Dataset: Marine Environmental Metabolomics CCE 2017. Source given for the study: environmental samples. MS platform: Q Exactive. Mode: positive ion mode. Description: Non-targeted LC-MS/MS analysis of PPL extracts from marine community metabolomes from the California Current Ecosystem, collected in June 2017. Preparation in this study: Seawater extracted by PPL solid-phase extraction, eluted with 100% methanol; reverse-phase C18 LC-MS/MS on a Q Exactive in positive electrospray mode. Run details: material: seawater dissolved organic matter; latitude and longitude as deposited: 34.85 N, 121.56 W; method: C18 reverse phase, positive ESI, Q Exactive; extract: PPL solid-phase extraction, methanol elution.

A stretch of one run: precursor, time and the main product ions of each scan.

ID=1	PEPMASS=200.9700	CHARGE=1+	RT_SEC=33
n	ProductMz	rel. int.
1	84.960	78
2	116.988	26
3	134.999	221
4	153.009	121
5	162.994	231
6	172.978	70
7	182.902	25
8	190.989	1000
9	200.973	162

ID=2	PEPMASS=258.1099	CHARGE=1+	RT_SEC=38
n	ProductMz	rel. int.
1	86.097	79
2	104.107	1000
3	125.000	103
4	184.073	76
5	258.110	169

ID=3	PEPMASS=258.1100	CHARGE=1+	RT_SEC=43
n	ProductMz	rel. int.
1	86.096	73
2	104.107	1000
3	125.000	101
4	184.073	60
5	258.110	192

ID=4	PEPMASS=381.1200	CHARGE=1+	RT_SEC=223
n	ProductMz	rel. int.
1	173.096	426
2	199.112	400
3	201.091	399
4	211.112	398
5	227.108	398
6	229.122	368
7	243.101	506
8	253.123	425
9	271.098	564
10	271.130	549
11	289.108	516
12	299.092	394
13	299.128	732
14	317.103	666
15	317.139	935
16	327.123	437
17	335.113	476
18	335.151	372
19	345.135	770
20	363.110	851
21	363.150	1000
22	381.118	887

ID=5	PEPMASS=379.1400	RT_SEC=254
n	ProductMz	rel. int.
1	173.096	247
2	185.096	243
3	215.106	223
4	225.128	195
5	227.106	266
6	229.122	198
7	241.122	309
8	269.117	348
9	271.133	203
10	273.113	231
11	287.128	293
12	297.112	245
13	297.148	266
14	301.103	204
15	315.122	526
16	315.159	362
17	333.135	394
18	343.120	287
19	343.155	330
20	361.129	582
21	361.174	385
22	379.141	1000

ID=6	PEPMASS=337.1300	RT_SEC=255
n	ProductMz	rel. int.
1	145.101	209
2	157.101	272
3	171.117	251
4	185.133	208
5	199.111	308
6	203.106	211
7	213.091	251
8	217.122	259
9	227.107	298
10	229.122	237
11	231.100	253
12	231.136	224
13	245.115	387
14	255.101	228
15	273.112	568
16	273.148	389
17	291.125	402
18	301.108	258
19	301.144	302
20	319.121	473
21	319.156	411
22	337.131	1000

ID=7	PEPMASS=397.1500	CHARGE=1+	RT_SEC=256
n	ProductMz	rel. int.
1	157.101	391
2	173.096	355
3	187.111	397
4	199.112	386
5	215.107	368
6	227.107	389
7	229.122	414
8	243.138	388
9	245.118	424
10	255.102	365
11	269.117	474
12	273.112	446
13	287.127	714
14	291.123	398
15	305.139	393
16	315.122	840
17	333.134	932
18	343.117	439
19	351.145	532
20	361.127	682
21	379.139	1000
22	397.145	729

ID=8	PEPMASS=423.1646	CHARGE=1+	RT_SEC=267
n	ProductMz	rel. int.
1	157.101	225
2	227.106	245
3	241.122	292
4	243.101	336
5	253.121	265
6	257.118	265
7	271.132	264
8	281.117	251
9	295.132	293
10	299.127	291
11	313.143	382
12	341.138	489
13	345.135	273
14	359.107	325
15	359.154	506
16	369.135	228
17	373.138	309
18	377.165	300
19	387.145	444
20	391.149	473
21	405.158	604
22	423.170	1000

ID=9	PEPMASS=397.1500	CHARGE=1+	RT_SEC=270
n	ProductMz	rel. int.
1	157.101	419
2	171.117	341
3	227.108	418
4	229.122	400
5	231.102	346
6	241.123	504
7	245.117	419
8	269.117	524
9	271.134	412
10	273.112	475
11	287.127	708
12	297.112	376
13	301.107	499
14	305.138	410
15	315.122	856
16	319.117	493
17	333.133	1000
18	343.118	355
19	351.145	543
20	361.129	739
21	361.167	365
22	379.137	915

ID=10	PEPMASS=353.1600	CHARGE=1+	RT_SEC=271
n	ProductMz	rel. int.
1	157.101	378
2	171.117	412
3	173.096	442
4	187.112	442
5	201.091	445
6	201.128	499
7	215.107	450
8	217.122	383
9	229.122	562
10	243.138	517
11	261.111	558
12	271.097	435
13	271.133	711
14	289.107	787
15	289.143	946
16	299.128	381
17	307.120	395
18	317.102	397
19	317.139	784
20	335.112	671
21	335.151	934
22	353.162	1000

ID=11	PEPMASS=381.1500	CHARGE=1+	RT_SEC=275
n	ProductMz	rel. int.
1	109.065	396
2	135.081	352
3	157.101	489
4	159.080	391
5	187.112	454
6	189.091	366
7	201.092	390
8	215.107	502
9	229.122	640
10	243.137	384
11	253.122	395
12	257.117	446
13	271.133	784
14	275.127	406
15	289.143	413
16	299.127	890
17	303.123	382
18	317.138	1000
19	335.149	567
20	345.134	741
21	349.137	390
22	363.146	995

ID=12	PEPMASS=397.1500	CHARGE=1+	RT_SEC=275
n	ProductMz	rel. int.
1	189.091	251
2	199.112	248
3	215.107	264
4	227.107	264
5	229.122	252
6	241.123	296
7	245.116	284
8	269.117	353
9	273.112	360
10	287.127	498
11	291.123	273
12	297.111	300
13	301.107	251
14	305.138	257
15	315.122	571
16	315.158	384
17	319.118	310
18	333.133	612
19	351.145	350
20	361.128	458
21	379.135	448
22	397.145	1000

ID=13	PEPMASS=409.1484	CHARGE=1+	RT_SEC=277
n	ProductMz	rel. int.
1	109.065	264
2	171.117	269
3	211.113	275
4	213.127	266
5	215.106	314
6	253.123	317
7	257.117	273
8	271.133	283
9	285.112	317
10	299.128	415
11	317.139	303
12	327.123	458
13	327.160	348
14	331.119	272
15	345.134	796
16	345.171	281
17	355.115	292
18	363.145	441
19	373.125	559
20	373.173	350
21	391.137	786
22	409.149	1000

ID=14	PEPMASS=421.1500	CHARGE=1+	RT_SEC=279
n	ProductMz	rel. int.
1	86.097	275
2	135.080	191
3	145.101	193
4	195.117	192
5	211.111	212
6	227.106	220
7	239.106	217
8	241.122	207
9	255.138	220
10	267.138	211
11	297.112	225
12	311.127	313
13	329.139	226
14	339.123	235
15	339.159	234
16	357.133	385
17	375.142	362
18	385.123	296
19	385.168	250
20	403.136	372
21	403.183	234
22	421.147	1000

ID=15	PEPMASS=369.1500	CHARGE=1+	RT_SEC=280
n	ProductMz	rel. int.
1	157.102	373
2	173.097	412
3	187.112	405
4	199.111	428
5	203.107	375
6	213.128	378
7	217.122	454
8	227.107	438
9	231.101	465
10	231.138	437
11	241.123	454
12	245.117	435
13	259.133	673
14	273.112	399
15	287.127	876
16	291.123	515
17	305.101	379
18	305.138	1000
19	315.123	376
20	333.133	844
21	351.145	948
22	369.146	395

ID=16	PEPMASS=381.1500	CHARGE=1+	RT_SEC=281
n	ProductMz	rel. int.
1	157.101	224
2	169.061	256
3	173.096	257
4	187.112	228
5	211.112	265
6	215.107	292
7	229.122	296
8	243.138	224
9	253.123	256
10	257.117	366
11	271.133	429
12	285.112	236
13	289.143	275
14	299.127	485
15	303.123	244
16	317.102	218
17	317.138	568
18	335.148	454
19	345.134	492
20	345.171	251
21	363.146	625
22	381.152	1000

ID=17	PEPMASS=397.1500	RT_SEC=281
n	ProductMz	rel. int.
1	109.065	408
2	173.096	406
3	199.111	420
4	213.127	374
5	227.107	472
6	229.122	388
7	241.123	473
8	245.117	546
9	259.132	399
10	269.117	428
11	273.112	442
12	287.127	653
13	297.112	376
14	315.122	679
15	315.158	427
16	319.119	419
17	333.133	930
18	351.144	674
19	361.129	779
20	361.166	433
21	379.137	1000
22	397.146	830

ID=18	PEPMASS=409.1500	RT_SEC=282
n	ProductMz	rel. int.
1	201.091	266
2	211.112	238
3	225.128	217
4	229.123	222
5	241.123	258
6	253.123	228
7	257.117	291
8	271.133	290
9	285.112	269
10	299.128	365
11	317.139	305
12	327.123	396
13	327.160	252
14	345.134	563
15	345.170	242
16	355.157	246
17	363.143	320
18	373.125	461
19	373.172	294
20	391.136	615
21	391.180	255
22	409.145	1000

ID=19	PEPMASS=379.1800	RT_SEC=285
n	ProductMz	rel. int.
1	157.101	266
2	225.127	267
3	227.107	296
4	241.122	275
5	255.101	250
6	255.138	259
7	269.117	362
8	269.153	256
9	271.133	264
10	287.127	443
11	297.112	348
12	297.148	356
13	301.144	257
14	315.123	644
15	315.159	513
16	333.134	511
17	333.171	248
18	343.122	336
19	343.153	336
20	361.129	710
21	361.168	501
22	379.179	1000

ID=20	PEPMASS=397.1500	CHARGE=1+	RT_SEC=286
n	ProductMz	rel. int.
1	157.101	382
2	187.112	400
3	199.112	383
4	215.107	392
5	227.107	498
6	241.122	468
7	245.117	521
8	259.132	447
9	269.117	441
10	271.132	386
11	273.112	421
12	287.127	667
13	315.122	718
14	319.118	399
15	333.132	1000
16	333.170	387
17	343.118	457
18	351.144	538
19	361.128	850
20	361.166	477
21	379.137	999
22	397.145	842

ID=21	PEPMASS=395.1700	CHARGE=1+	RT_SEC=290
n	ProductMz	rel. int.
1	157.101	329
2	173.096	353
3	213.091	325
4	213.127	317
5	215.107	334
6	243.138	389
7	257.117	349
8	271.133	488
9	285.112	466
10	285.148	414
11	303.123	356
12	303.159	312
13	313.143	736
14	331.117	518
15	331.154	827
16	341.139	451
17	349.126	353
18	349.168	346
19	359.150	1000
20	377.114	514
21	377.163	950
22	395.173	794

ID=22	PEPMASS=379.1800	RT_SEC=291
n	ProductMz	rel. int.
1	157.101	323
2	171.117	265
3	173.096	353
4	199.112	269
5	215.108	316
6	227.107	348
7	241.122	355
8	269.118	420
9	269.151	274
10	271.133	282
11	287.128	408
12	297.148	370
13	315.123	664
14	315.159	572
15	325.145	249
16	333.134	456
17	343.119	357
18	343.155	453
19	347.161	252
20	361.129	700
21	361.169	655
22	379.181	1000

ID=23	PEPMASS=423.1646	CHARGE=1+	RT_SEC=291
n	ProductMz	rel. int.
1	120.081	347
2	171.117	304
3	176.092	333
4	211.113	289
5	227.108	288
6	229.124	291
7	253.123	309
8	281.117	276
9	295.133	291
10	297.148	279
11	299.127	362
12	313.143	487
13	323.127	311
14	331.155	286
15	341.138	595
16	345.135	277
17	359.150	628
18	369.131	299
19	377.164	384
20	387.143	550
21	405.155	798
22	423.170	1000

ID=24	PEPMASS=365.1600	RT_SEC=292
n	ProductMz	rel. int.
1	157.101	324
2	171.117	265
3	173.097	259
4	199.111	264
5	201.092	275
6	213.091	256
7	213.127	269
8	229.122	265
9	241.122	266
10	255.138	456
11	259.133	266
12	273.116	268
13	273.148	427
14	283.132	523
15	287.127	278
16	301.108	381
17	301.143	775
18	319.154	477
19	329.139	556
20	347.113	375
21	347.151	726
22	365.163	1000

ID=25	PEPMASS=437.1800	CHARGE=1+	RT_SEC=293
n	ProductMz	rel. int.
1	79.055	463
2	109.065	598
3	145.101	543
4	163.112	588
5	173.096	464
6	184.073	746
7	203.107	456
8	227.107	523
9	239.107	534
10	299.127	563
11	327.123	454
12	327.160	800
13	337.144	495
14	345.134	483
15	355.154	1000
16	373.122	637
17	373.170	774
18	383.149	511
19	391.139	462
20	401.163	955
21	419.133	849
22	419.180	890

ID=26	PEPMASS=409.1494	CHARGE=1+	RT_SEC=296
n	ProductMz	rel. int.
1	199.112	273
2	213.127	257
3	229.122	247
4	241.122	251
5	271.133	271
6	283.132	252
7	285.112	510
8	299.128	447
9	299.164	273
10	313.107	268
11	317.139	339
12	327.123	338
13	327.160	304
14	345.134	646
15	345.171	390
16	355.156	285
17	363.145	303
18	373.125	436
19	373.170	369
20	391.133	670
21	391.186	419
22	409.145	1000

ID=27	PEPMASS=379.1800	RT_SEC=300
n	ProductMz	rel. int.
1	171.117	303
2	213.128	357
3	215.106	349
4	225.129	292
5	227.106	380
6	229.123	328
7	241.122	382
8	245.117	324
9	255.138	401
10	269.117	422
11	269.153	371
12	287.128	492
13	297.113	321
14	297.148	512
15	315.123	640
16	315.159	625
17	333.134	526
18	343.118	395
19	343.155	582
20	361.130	794
21	361.167	674
22	379.178	1000

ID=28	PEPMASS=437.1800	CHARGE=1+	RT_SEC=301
n	ProductMz	rel. int.
1	109.065	484
2	173.096	652
3	184.073	505
4	267.139	508
5	271.132	504
6	281.118	449
7	285.112	439
8	295.132	492
9	299.128	439
10	309.148	518
11	313.143	506
12	327.123	482
13	327.158	517
14	355.154	796
15	359.151	433
16	373.128	465
17	373.168	815
18	383.147	559
19	391.181	518
20	401.162	913
21	419.130	474
22	419.176	1000

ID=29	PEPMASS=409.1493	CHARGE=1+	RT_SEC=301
n	ProductMz	rel. int.
1	171.117	254
2	211.112	254
3	215.106	249
4	257.117	273
5	271.133	334
6	281.117	271
7	283.133	278
8	285.112	296
9	299.128	319
10	317.139	323
11	327.123	326
12	327.159	392
13	331.118	259
14	345.134	596
15	345.171	342
16	355.155	265
17	363.144	469
18	373.124	332
19	373.170	309
20	391.134	578
21	391.187	351
22	409.144	1000

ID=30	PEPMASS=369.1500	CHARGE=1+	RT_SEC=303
n	ProductMz	rel. int.
1	173.097	446
2	175.112	419
3	177.091	466
4	187.112	406
5	199.112	466
6	203.107	518
7	217.122	461
8	231.103	419
9	231.138	415
10	241.123	447
11	245.118	725
12	259.133	808
13	273.111	479
14	277.144	464
15	287.127	878
16	291.123	464
17	305.138	1000
18	315.122	446
19	323.149	499
20	333.133	934
21	351.144	982
22	369.148	688

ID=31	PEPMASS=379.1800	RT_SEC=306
n	ProductMz	rel. int.
1	157.102	307
2	213.128	291
3	215.107	280
4	227.106	311
5	241.123	366
6	255.101	281
7	255.138	308
8	269.119	362
9	269.151	334
10	273.114	311
11	273.146	285
12	287.128	427
13	297.148	388
14	315.123	553
15	315.159	573
16	333.134	517
17	333.171	315
18	343.118	331
19	343.155	450
20	361.130	591
21	361.167	646
22	379.177	1000

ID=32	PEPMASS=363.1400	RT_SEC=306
n	ProductMz	rel. int.
1	171.117	656
2	183.117	424
3	197.133	428
4	213.127	449
5	215.106	506
6	225.127	572
7	229.122	705
8	239.107	467
9	239.143	477
10	243.138	463
11	253.122	594
12	257.091	417
13	257.118	643
14	271.133	770
15	281.153	476
16	299.128	704
17	299.164	667
18	317.139	999
19	327.129	527
20	327.160	559
21	345.135	1000
22	345.172	911

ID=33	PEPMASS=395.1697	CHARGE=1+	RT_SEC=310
n	ProductMz	rel. int.
1	107.085	334
2	173.096	318
3	187.112	339
4	199.112	311
5	243.138	337
6	267.138	366
7	271.133	518
8	285.148	617
9	289.143	314
10	299.128	361
11	303.159	392
12	313.143	872
13	317.139	474
14	331.118	331
15	331.154	874
16	341.139	417
17	349.127	318
18	349.164	396
19	359.150	645
20	377.122	391
21	377.161	900
22	395.175	1000

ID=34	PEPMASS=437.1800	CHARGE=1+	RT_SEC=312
n	ProductMz	rel. int.
1	107.086	502
2	109.065	446
3	145.101	394
4	189.092	405
5	225.128	457
6	227.107	441
7	229.123	432
8	241.123	463
9	285.149	418
10	295.132	476
11	313.143	522
12	327.123	394
13	327.160	789
14	355.118	405
15	355.154	943
16	359.149	495
17	373.123	530
18	373.167	993
19	383.149	501
20	391.178	423
21	401.160	874
22	419.172	1000

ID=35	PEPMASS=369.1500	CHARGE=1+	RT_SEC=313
n	ProductMz	rel. int.
1	109.065	375
2	157.101	462
3	173.096	433
4	189.091	382
5	203.107	459
6	217.122	505
7	227.108	368
8	231.138	413
9	241.123	373
10	245.117	602
11	259.133	647
12	273.112	462
13	277.144	477
14	287.127	895
15	291.123	483
16	305.138	1000
17	315.123	381
18	323.150	448
19	333.133	904
20	333.170	367
21	351.145	926
22	369.146	683

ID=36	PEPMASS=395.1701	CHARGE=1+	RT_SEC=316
n	ProductMz	rel. int.
1	171.117	392
2	173.096	377
3	199.111	356
4	215.107	408
5	225.128	388
6	229.122	404
7	243.139	517
8	267.138	456
9	271.133	574
10	285.113	360
11	285.148	661
12	289.143	457
13	303.123	349
14	303.159	507
15	313.143	799
16	331.117	415
17	331.154	994
18	349.165	475
19	359.150	770
20	377.114	440
21	377.162	993
22	395.175	1000

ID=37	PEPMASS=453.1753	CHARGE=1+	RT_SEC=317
n	ProductMz	rel. int.
1	107.086	314
2	109.065	376
3	133.101	281
4	145.101	347
5	211.111	339
6	215.107	324
7	241.123	315
8	269.153	307
9	283.132	354
10	297.148	334
11	301.144	300
12	311.127	339
13	325.143	315
14	329.139	294
15	343.156	521
16	371.147	536
17	375.145	289
18	389.158	594
19	407.173	320
20	417.153	525
21	435.162	626
22	453.170	1000

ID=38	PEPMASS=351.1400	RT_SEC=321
n	ProductMz	rel. int.
1	107.086	243
2	157.101	261
3	171.117	273
4	199.112	253
5	213.128	241
6	217.123	269
7	227.107	269
8	241.122	357
9	245.116	366
10	259.133	454
11	269.118	282
12	269.154	230
13	273.112	262
14	287.128	577
15	287.164	277
16	291.124	225
17	305.138	607
18	315.122	314
19	315.159	351
20	333.134	628
21	333.170	402
22	351.143	1000

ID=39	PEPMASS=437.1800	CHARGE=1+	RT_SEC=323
n	ProductMz	rel. int.
1	109.065	427
2	121.101	436
3	123.081	427
4	133.101	413
5	185.096	429
6	189.091	438
7	227.107	421
8	253.122	502
9	257.118	417
10	281.153	433
11	285.148	490
12	295.134	445
13	309.148	471
14	313.143	655
15	327.159	677
16	337.144	427
17	355.155	727
18	359.150	483
19	373.167	749
20	391.180	546
21	401.159	768
22	419.176	1000

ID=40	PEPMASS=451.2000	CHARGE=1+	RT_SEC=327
n	ProductMz	rel. int.
1	95.049	603
2	95.085	514
3	107.086	564
4	119.086	747
5	123.080	495
6	135.080	507
7	145.101	566
8	169.101	497
9	184.074	820
10	201.091	522
11	267.138	594
12	327.159	545
13	331.156	504
14	337.143	528
15	369.133	557
16	369.171	879
17	387.142	685
18	387.184	853
19	397.165	676
20	415.183	873
21	433.149	1000
22	433.193	494

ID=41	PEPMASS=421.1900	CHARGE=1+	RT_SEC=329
n	ProductMz	rel. int.
1	109.065	230
2	157.101	223
3	173.096	212
4	199.113	219
5	225.128	204
6	255.138	247
7	283.133	281
8	293.153	222
9	297.112	229
10	297.148	358
11	311.127	285
12	311.164	255
13	315.159	246
14	339.159	356
15	343.120	264
16	357.133	243
17	357.171	500
18	367.154	216
19	385.166	410
20	403.138	341
21	403.185	568
22	421.189	1000

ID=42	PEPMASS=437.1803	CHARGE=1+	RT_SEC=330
n	ProductMz	rel. int.
1	107.085	390
2	157.101	365
3	229.122	380
4	241.122	361
5	253.123	382
6	267.137	434
7	285.148	353
8	299.127	489
9	309.148	395
10	313.143	497
11	327.159	469
12	331.155	399
13	337.143	399
14	341.140	523
15	345.170	372
16	355.155	615
17	359.150	461
18	373.166	983
19	377.161	363
20	391.180	459
21	401.158	882
22	419.173	1000

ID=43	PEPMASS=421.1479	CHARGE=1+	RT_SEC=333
n	ProductMz	rel. int.
1	107.086	77
2	173.096	75
3	183.117	73
4	199.112	78
5	225.128	72
6	269.117	76
7	269.152	82
8	281.151	90
9	283.133	94
10	297.149	78
11	311.163	107
12	325.146	86
13	339.159	110
14	343.155	93
15	357.133	73
16	357.170	156
17	375.140	84
18	375.182	74
19	377.120	121
20	385.166	150
21	403.180	198
22	421.143	1000

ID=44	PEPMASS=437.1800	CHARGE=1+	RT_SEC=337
n	ProductMz	rel. int.
1	83.049	188
2	121.065	212
3	121.101	205
4	159.081	210
5	173.096	185
6	197.133	227
7	201.091	181
8	213.128	191
9	271.134	235
10	285.148	201
11	295.132	219
12	299.127	290
13	309.148	205
14	313.143	239
15	327.159	282
16	341.139	238
17	355.153	360
18	373.166	331
19	383.151	187
20	401.156	416
21	419.170	484
22	437.184	1000

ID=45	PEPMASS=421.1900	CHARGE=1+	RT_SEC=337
n	ProductMz	rel. int.
1	93.070	244
2	109.065	212
3	145.101	214
4	159.117	225
5	161.096	206
6	211.112	212
7	241.121	277
8	283.133	258
9	297.112	226
10	297.148	285
11	311.127	227
12	311.163	300
13	329.174	276
14	339.159	367
15	357.134	283
16	357.172	400
17	375.145	243
18	375.183	242
19	385.163	400
20	403.138	379
21	403.181	566
22	421.189	1000

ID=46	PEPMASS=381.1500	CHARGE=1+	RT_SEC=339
n	ProductMz	rel. int.
1	157.101	405
2	173.096	424
3	187.112	432
4	201.091	419
5	215.107	512
6	229.122	583
7	243.138	570
8	257.117	451
9	271.133	606
10	289.143	524
11	299.127	549
12	299.164	557
13	303.125	502
14	317.139	644
15	317.175	565
16	335.149	642
17	345.134	747
18	345.170	481
19	349.138	463
20	363.142	1000
21	363.187	497
22	381.148	724

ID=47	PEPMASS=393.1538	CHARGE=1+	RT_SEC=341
n	ProductMz	rel. int.
1	119.085	160
2	157.101	169
3	183.117	153
4	187.112	170
5	199.111	168
6	241.123	193
7	255.138	247
8	269.117	216
9	283.132	243
10	287.128	257
11	301.143	245
12	311.127	190
13	311.164	233
14	315.159	167
15	329.138	370
16	329.175	247
17	347.149	318
18	357.132	205
19	357.172	195
20	375.140	385
21	375.185	231
22	393.151	1000

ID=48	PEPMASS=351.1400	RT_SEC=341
n	ProductMz	rel. int.
1	145.102	237
2	157.101	245
3	159.117	231
4	171.117	271
5	199.112	248
6	213.128	257
7	217.122	289
8	227.107	275
9	231.138	254
10	241.123	267
11	245.117	260
12	259.132	427
13	269.152	307
14	273.112	255
15	287.127	514
16	287.164	473
17	305.138	409
18	315.122	323
19	315.159	384
20	333.133	559
21	333.170	419
22	351.143	1000

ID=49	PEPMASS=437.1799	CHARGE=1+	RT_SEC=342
n	ProductMz	rel. int.
1	83.049	423
2	95.049	440
3	107.085	439
4	109.065	413
5	119.086	456
6	135.080	416
7	157.101	421
8	253.122	470
9	285.113	439
10	285.148	438
11	309.148	446
12	313.142	758
13	327.159	566
14	331.155	456
15	341.138	406
16	345.170	490
17	355.155	828
18	359.149	428
19	373.165	728
20	391.176	475
21	401.157	642
22	419.173	1000

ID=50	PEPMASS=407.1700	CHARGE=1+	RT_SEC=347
n	ProductMz	rel. int.
1	157.101	167
2	171.117	173
3	173.097	143
4	175.076	144
5	184.074	183
6	227.107	154
7	229.123	144
8	241.123	170
9	255.138	214
10	283.133	193
11	297.148	238
12	301.143	159
13	315.159	159
14	325.143	213
15	329.138	187
16	343.155	348
17	361.165	198
18	371.149	247
19	371.188	151
20	389.158	364
21	389.207	169
22	407.169	1000

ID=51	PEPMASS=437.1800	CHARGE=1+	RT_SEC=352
n	ProductMz	rel. int.
1	93.070	225
2	109.065	254
3	119.085	213
4	135.081	211
5	157.102	253
6	159.081	223
7	173.096	273
8	185.096	220
9	187.112	211
10	211.112	215
11	215.107	274
12	225.127	241
13	253.122	245
14	295.132	217
15	327.159	346
16	341.138	244
17	355.157	312
18	373.167	439
19	399.164	647
20	401.159	377
21	419.167	436
22	437.186	1000

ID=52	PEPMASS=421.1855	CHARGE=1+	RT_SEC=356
n	ProductMz	rel. int.
1	93.070	369
2	119.086	340
3	123.081	341
4	133.101	340
5	157.101	343
6	161.096	347
7	173.096	413
8	255.138	324
9	297.148	575
10	311.164	386
11	315.158	410
12	325.144	358
13	329.175	366
14	339.159	678
15	357.133	437
16	357.170	820
17	361.166	321
18	367.155	358
19	375.182	411
20	385.164	643
21	403.135	422
22	403.179	1000

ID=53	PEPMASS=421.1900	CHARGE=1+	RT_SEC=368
n	ProductMz	rel. int.
1	119.086	185
2	121.102	200
3	133.102	171
4	159.118	170
5	171.117	219
6	199.113	180
7	211.113	183
8	229.123	175
9	269.155	174
10	283.134	171
11	297.149	253
12	311.165	301
13	315.158	201
14	329.177	170
15	339.158	322
16	343.154	173
17	357.171	326
18	375.180	256
19	385.164	323
20	403.137	190
21	403.179	408
22	421.190	1000

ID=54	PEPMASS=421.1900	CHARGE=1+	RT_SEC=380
n	ProductMz	rel. int.
1	83.049	178
2	93.070	181
3	121.102	184
4	133.101	240
5	145.101	240
6	157.101	179
7	171.117	189
8	255.137	224
9	269.154	245
10	283.134	197
11	293.153	247
12	311.164	252
13	315.159	198
14	325.144	176
15	329.174	177
16	339.159	271
17	357.171	426
18	375.182	248
19	385.164	318
20	403.173	532
21	403.216	182
22	421.190	1000

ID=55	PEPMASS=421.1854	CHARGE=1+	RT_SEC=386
n	ProductMz	rel. int.
1	95.049	146
2	95.086	152
3	109.065	173
4	133.101	192
5	135.081	152
6	145.102	188
7	217.123	160
8	241.122	154
9	283.132	172
10	293.154	148
11	297.148	199
12	311.164	147
13	315.159	186
14	325.143	162
15	329.174	157
16	339.160	264
17	343.155	240
18	357.170	318
19	375.182	178
20	385.162	239
21	403.173	391
22	421.188	1000

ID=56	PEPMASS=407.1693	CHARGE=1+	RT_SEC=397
n	ProductMz	rel. int.
1	95.086	136
2	107.086	128
3	119.086	136
4	161.096	129
5	197.133	125
6	241.123	125
7	269.153	124
8	283.133	147
9	297.148	155
10	301.144	121
11	315.159	145
12	325.180	162
13	329.138	159
14	343.160	195
15	343.192	191
16	361.163	206
17	371.147	133
18	371.187	201
19	389.152	189
20	389.204	261
21	389.279	160
22	407.166	1000

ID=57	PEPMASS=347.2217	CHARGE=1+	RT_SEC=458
n	ProductMz	rel. int.
1	81.070	567
2	84.081	600
3	93.070	474
4	95.086	384
5	98.096	380
6	107.085	691
7	109.065	461
8	119.086	437
9	121.101	450
10	143.086	448
11	145.102	599
12	157.101	734
13	159.117	376
14	171.117	673
15	237.165	397
16	255.174	494
17	273.185	384
18	283.169	575
19	301.179	674
20	311.163	393
21	329.174	1000
22	347.222	736

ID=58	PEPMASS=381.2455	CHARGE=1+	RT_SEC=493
n	ProductMz	rel. int.
1	79.054	76
2	81.070	126
3	93.070	134
4	95.049	54
5	95.086	101
6	105.070	107
7	107.086	96
8	109.065	70
9	109.101	61
10	119.086	99
11	121.065	83
12	121.101	102
13	123.080	57
14	131.085	57
15	133.101	83
16	139.112	56
17	145.101	71
18	159.117	52
19	177.128	136
20	187.148	55
21	205.159	60
22	381.246	1000

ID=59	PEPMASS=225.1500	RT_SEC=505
n	ProductMz	rel. int.
1	83.086	129
2	100.112	1000
3	143.118	185
4	225.149	413

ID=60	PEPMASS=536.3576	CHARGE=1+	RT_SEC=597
n	ProductMz	rel. int.
1	86.096	49
2	104.107	1000
3	132.102	169
4	184.073	32
5	536.359	723

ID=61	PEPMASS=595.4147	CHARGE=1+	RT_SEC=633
n	ProductMz	rel. int.
1	93.070	447
2	105.070	613
3	107.086	477
4	119.086	625
5	121.101	758
6	133.101	520
7	137.096	625
8	143.086	582
9	145.101	729
10	147.081	531
11	151.112	871
12	157.101	816
13	165.091	795
14	171.117	590
15	183.117	441
16	185.132	460
17	195.117	586
18	203.143	926
19	207.117	448
20	209.133	573
21	221.154	1000
22	503.361	679

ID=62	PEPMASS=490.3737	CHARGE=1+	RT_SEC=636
n	ProductMz	rel. int.
1	86.097	36
2	104.107	1000
3	132.102	196
4	490.370	960
